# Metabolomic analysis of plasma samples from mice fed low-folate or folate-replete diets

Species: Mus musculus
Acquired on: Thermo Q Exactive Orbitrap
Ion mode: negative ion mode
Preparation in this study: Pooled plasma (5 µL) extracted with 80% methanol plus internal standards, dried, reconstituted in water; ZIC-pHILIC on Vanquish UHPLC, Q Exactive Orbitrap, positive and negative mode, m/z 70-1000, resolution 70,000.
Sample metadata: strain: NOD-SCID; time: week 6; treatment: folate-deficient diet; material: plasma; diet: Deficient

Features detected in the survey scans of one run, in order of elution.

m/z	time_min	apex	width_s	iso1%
125.900	0.47	6.6e4	12	-
166.062	0.51	2.4e4	15	-
166.062	0.72	2.4e4	11	-
467.142	0.96	3.6e4	86	-
203.869	1.02	3.6e4	67	-
125.900	1.08	7.4e4	43	-
166.062	1.18	2.5e4	21	-
212.835	1.20	9.3e4	85	-
167.054	1.32	2.9e4	36	-
214.833	1.40	9.8e4	86	-
94.984	1.40	2.4e4	13	-
194.869	1.42	1.3e5	86	-
196.867	1.42	1.3e5	82	-
216.831	1.42	3.8e4	81	-
169.834	1.46	6.5e4	80	-
366.015	1.48	5.0e4	6	-
367.013	1.48	4.7e4	6	-
125.900	1.50	1.2e5	17	-
297.085	1.50	7.3e4	7	-
909.556	1.52	2.6e5	13	57
881.525	1.52	2.2e5	10	52
296.086	1.52	1.2e5	9	-
769.509	1.52	1.2e5	9	57
871.542	1.52	6.7e4	13	64
655.534	1.52	6.5e4	8	-
855.510	1.52	6.2e4	9	-
671.073	1.52	5.4e4	5	-
669.076	1.52	5.2e4	6	-
462.258	1.52	5.1e4	6	-
743.493	1.52	4.4e4	5	-
765.563	1.52	4.4e4	8	-
788.981	1.54	2.7e5	7	-
618.481	1.54	2.0e5	12	36
534.303	1.54	2.0e5	9	33
98.510	1.54	2.0e5	14	-
279.735	1.54	1.8e5	9	-
574.454	1.54	1.5e5	12	-
590.448	1.54	1.4e5	13	-
533.458	1.54	1.4e5	19	36
604.464	1.54	1.3e5	12	-
